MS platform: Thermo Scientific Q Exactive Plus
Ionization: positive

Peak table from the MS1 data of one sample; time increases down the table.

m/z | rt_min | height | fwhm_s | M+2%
876.3271 | 12.44 | 1.9e6 | 3 | -
832.3011 | 12.44 | 1.8e6 | 3 | -
788.2748 | 12.44 | 1.6e6 | 4 | -
633.3559 | 12.44 | 1.5e6 | 2 | -
410.2380 | 12.44 | 8.9e5 | 3 | -
258.2791 | 12.44 | 7.8e5 | 6 | -
608.2619 | 12.44 | 6.5e5 | 3 | -
346.3313 | 12.44 | 5.8e5 | 2 | -
586.2490 | 12.44 | 4.6e5 | 3 | -
358.2949 | 12.46 | 8.7e5 | 2 | -
289.1796 | 12.46 | 5.3e5 | 2 | -
307.1903 | 12.46 | 4.7e5 | 3 | -
286.2739 | 12.47 | 1.4e6 | 3 | -
401.3412 | 12.47 | 1.1e6 | 5 | -
272.2946 | 12.47 | 9.2e5 | 3 | -
341.2585 | 12.48 | 1.3e6 | 3 | -
199.1690 | 12.48 | 1.1e6 | 3 | -
181.1585 | 12.48 | 7.9e5 | 2 | -
453.3569 | 12.48 | 5.0e5 | 5 | -
528.3732 | 12.48 | 4.7e5 | 4 | -
493.3344 | 12.48 | 4.6e5 | 3 | -
484.3472 | 12.50 | 2.5e6 | 5 | -
437.1929 | 12.50 | 2.2e6 | 3 | -
310.2738 | 12.50 | 7.9e5 | 3 | -
131.9741 | 12.50 | 5.9e5 | 59 | -
135.0801 | 12.50 | 4.4e5 | 4 | -
467.3207 | 12.51 | 6.9e5 | 5 | -
556.4048 | 12.52 | 1.2e6 | 7 | -
330.2458 | 12.52 | 6.2e5 | 4 | -
513.3184 | 12.52 | 4.8e5 | 4 | -
396.2587 | 12.54 | 2.5e6 | 4 | -
317.2684 | 12.55 | 4.1e6 | 3 | -
281.2474 | 12.55 | 9.9e5 | 2 | -
331.0018 | 12.55 | 8.5e5 | 5 | -
339.2506 | 12.55 | 7.4e5 | 3 | -
263.2367 | 12.55 | 6.0e5 | 4 | -
237.2324 | 12.55 | 4.9e5 | 7 | -
286.3102 | 12.56 | 3.2e6 | 3 | -
327.0078 | 12.56 | 2.7e6 | 5 | 92
346.3313 | 12.56 | 2.4e6 | 3 | -
339.2678 | 12.56 | 6.1e5 | 2 | -
255.1953 | 12.57 | 8.4e5 | 4 | -
468.3159 | 12.57 | 7.4e5 | 5 | -
111.9682 | 12.57 | 7.4e5 | 56 | -
431.3151 | 12.57 | 7.2e5 | 4 | -
371.3264 | 12.59 | 8.3e5 | 3 | -
258.2791 | 12.59 | 7.3e5 | 4 | -
559.3920 | 12.59 | 5.0e5 | 5 | -
390.3573 | 12.59 | 4.9e5 | 3 | -
109.0223 | 12.60 | 2.1e6 | 47 | -
515.3653 | 12.60 | 7.3e5 | 5 | -
537.3786 | 12.60 | 5.9e5 | 4 | -
417.3359 | 12.61 | 1.1e6 | 4 | -
449.3264 | 12.61 | 8.7e5 | 5 | -
471.3398 | 12.61 | 8.7e5 | 5 | -
373.2735 | 12.61 | 7.1e5 | 4 | -
493.3524 | 12.61 | 6.7e5 | 5 | -
264.1320 | 12.61 | 6.5e5 | 2 | -
427.3146 | 12.61 | 4.9e5 | 5 | -
360.3105 | 12.63 | 2.9e6 | 3 | -
376.2591 | 12.63 | 2.2e6 | 3 | -
488.2452 | 12.63 | 9.2e5 | 4 | -
316.2845 | 12.63 | 7.9e5 | 3 | -
156.9907 | 12.63 | 7.5e5 | 64 | -
339.2680 | 12.63 | 5.0e5 | 3 | -
748.5402 | 12.63 | 4.7e5 | 5 | -
247.1291 | 12.63 | 4.7e5 | 3 | -
115.9639 | 12.64 | 8.8e5 | 73 | -
704.5145 | 12.64 | 5.1e5 | 5 | -
110.5216 | 12.65 | 2.5e6 | 43 | -
299.2692 | 12.65 | 8.8e5 | 2 | -
660.4882 | 12.65 | 5.1e5 | 6 | -
99.5121 | 12.67 | 2.8e6 | 35 | -
630.4414 | 12.67 | 9.5e5 | 9 | -
111.5217 | 12.67 | 6.7e5 | 22 | -
490.1702 | 12.68 | 2.2e6 | 2 | -
473.1438 | 12.68 | 1.4e6 | 4 | -
152.9948 | 12.68 | 6.6e5 | 47 | -
706.0142 | 12.68 | 6.1e5 | 4 | -
720.6896 | 12.68 | 4.9e5 | 3 | -
92.0368 | 12.69 | 2.1e6 | 79 | -
482.3317 | 12.69 | 8.4e5 | 5 | -
272.2945 | 12.69 | 8.1e5 | 7 | -
634.3774 | 12.69 | 5.1e5 | 3 | -
264.1318 | 12.70 | 3.5e6 | 3 | -
255.1265 | 12.70 | 2.4e6 | 4 | -
355.2628 | 12.70 | 1.9e6 | 2 | -
413.2659 | 12.70 | 1.4e6 | 3 | -
486.2294 | 12.70 | 1.4e6 | 4 | -
714.4924 | 12.72 | 4.2e6 | 3 | -
119.0838 | 12.72 | 4.0e6 | 4 | -
621.4175 | 12.72 | 1.6e6 | 3 | -
599.4355 | 12.72 | 1.6e6 | 7 | -
97.4242 | 12.72 | 1.4e6 | 5 | -
511.3468 | 12.72 | 1.1e6 | 6 | -
533.3280 | 12.72 | 8.2e5 | 4 | -
542.3525 | 12.72 | 7.6e5 | 4 | -
917.4241 | 12.72 | 7.3e5 | 4 | -
256.5821 | 12.72 | 6.6e5 | 5 | -
939.4354 | 12.72 | 5.4e5 | 4 | -
397.2003 | 12.73 | 3.5e6 | 3 | -
94.0477 | 12.73 | 3.4e6 | 3 | -
429.1171 | 12.73 | 3.3e6 | 3 | -
460.2687 | 12.73 | 3.1e6 | 6 | -
321.2057 | 12.73 | 3.0e6 | 3 | -
165.0908 | 12.73 | 2.8e6 | 3 | -
446.1437 | 12.73 | 2.7e6 | 3 | -
295.1172 | 12.73 | 2.6e6 | 3 | -
458.2531 | 12.73 | 2.4e6 | 2 | -
107.0853 | 12.73 | 2.1e6 | 3 | -
91.0540 | 12.73 | 2.1e6 | 3 | -
165.0756 | 12.73 | 1.9e6 | 3 | -
244.0742 | 12.73 | 1.8e6 | 4 | -
94.1592 | 12.73 | 1.7e6 | 2 | -
883.3333 | 12.73 | 1.5e6 | 2 | -
133.0647 | 12.73 | 1.3e6 | 2 | -
556.3680 | 12.73 | 1.1e6 | 5 | -
94.0459 | 12.73 | 1.0e6 | 3 | -
236.0690 | 12.73 | 9.2e5 | 3 | -
335.0572 | 12.73 | 8.7e5 | 3 | -
895.4118 | 12.73 | 8.3e5 | 3 | -
858.3737 | 12.73 | 8.3e5 | 2 | -
262.5353 | 12.73 | 8.2e5 | 3 | -
276.0953 | 12.73 | 7.9e5 | 3 | -
264.5873 | 12.73 | 7.9e5 | 3 | -
256.2270 | 12.73 | 6.8e5 | 6 | -
105.0697 | 12.73 | 6.4e5 | 3 | -
303.1950 | 12.73 | 6.3e5 | 3 | -
522.3555 | 12.73 | 6.3e5 | 4 | -
265.0888 | 12.73 | 5.2e5 | 3 | -
234.0711 | 12.73 | 5.1e5 | 4 | -
129.0544 | 12.73 | 4.7e5 | 2 | -
94.1576 | 12.73 | 4.7e5 | 3 | -
119.0828 | 12.74 | 2.6e6 | 3 | -
515.1353 | 12.74 | 1.9e6 | 5 | 19
84.0809 | 12.74 | 1.7e6 | 116 | -
453.1668 | 12.74 | 8.7e5 | 6 | -
347.2213 | 12.74 | 8.2e5 | 2 | -
446.2528 | 12.74 | 8.1e5 | 6 | -
500.3426 | 12.74 | 8.0e5 | 3 | -
873.3967 | 12.74 | 7.3e5 | 4 | -
315.2527 | 12.74 | 6.5e5 | 2 | -
283.0484 | 12.74 | 5.9e5 | 3 | -
867.3697 | 12.74 | 5.9e5 | 5 | -
829.3714 | 12.76 | 8.4e5 | 5 | -
851.8858 | 12.76 | 7.8e5 | 5 | -
807.3583 | 12.76 | 7.5e5 | 5 | -
456.3162 | 12.76 | 6.9e5 | 2 | -
90.5067 | 12.76 | 6.8e5 | 59 | -
528.2947 | 12.76 | 6.5e5 | 6 | -
107.5172 | 12.76 | 6.0e5 | 55 | -
101.0596 | 12.76 | 4.5e5 | 19 | -
440.2847 | 12.77 | 2.0e6 | 5 | -
468.2797 | 12.77 | 1.2e6 | 4 | -
417.3359 | 12.77 | 1.2e6 | 3 | -
98.0135 | 12.77 | 9.7e5 | 58 | -
785.3450 | 12.77 | 7.1e5 | 5 | -
466.3520 | 12.77 | 4.5e5 | 4 | -
389.2681 | 12.78 | 2.8e6 | 3 | -
99.5121 | 12.78 | 2.5e6 | 21 | -
97.5143 | 12.78 | 1.7e6 | 64 | -
406.2949 | 12.78 | 1.3e6 | 2 | -
448.2508 | 12.78 | 9.3e5 | 3 | -
763.3321 | 12.78 | 7.4e5 | 4 | -
371.2577 | 12.78 | 7.0e5 | 2 | -
741.3189 | 12.80 | 6.0e5 | 4 | -
632.4389 | 12.80 | 6.0e5 | 4 | -
99.0121 | 12.80 | 5.8e5 | 54 | -
719.3062 | 12.80 | 5.4e5 | 4 | -
654.4521 | 12.80 | 4.9e5 | 3 | -
743.1599 | 12.80 | 4.8e5 | 2 | -
716.5083 | 12.81 | 1.6e6 | 3 | -
205.0171 | 12.81 | 1.2e6 | 43 | -
100.5099 | 12.81 | 9.7e5 | 70 | -
109.5215 | 12.81 | 8.7e5 | 34 | -
279.2317 | 12.81 | 8.0e5 | 4 | -
610.4261 | 12.81 | 5.6e5 | 4 | -
337.2346 | 12.81 | 4.8e5 | 4 | -
99.0136 | 12.82 | 1.7e6 | 56 | -
286.3102 | 12.82 | 1.1e6 | 5 | -
111.5218 | 12.82 | 7.4e5 | 21 | -
588.4128 | 12.82 | 6.4e5 | 4 | -
330.3000 | 12.82 | 6.4e5 | 3 | -
130.5215 | 12.82 | 5.1e5 | 41 | -
373.2735 | 12.83 | 2.6e6 | 3 | -
566.3999 | 12.83 | 7.0e5 | 5 | -
108.5174 | 12.83 | 6.7e5 | 71 | -
120.0254 | 12.83 | 5.2e5 | 78 | -
355.2628 | 12.83 | 4.5e5 | 3 | -
542.3890 | 12.85 | 3.1e6 | 5 | 25
141.9585 | 12.85 | 2.2e6 | 43 | -
314.3052 | 12.85 | 5.9e5 | 4 | -
804.2126 | 12.85 | 5.1e5 | 3 | -
112.0178 | 12.86 | 3.3e6 | 68 | -
614.4466 | 12.86 | 1.3e6 | 6 | -
462.2665 | 12.86 | 1.1e6 | 2 | -
522.3735 | 12.86 | 9.6e5 | 5 | -
184.9855 | 12.86 | 9.6e5 | 22 | -
141.9833 | 12.86 | 9.0e5 | 71 | -
852.3997 | 12.86 | 8.7e5 | 3 | -
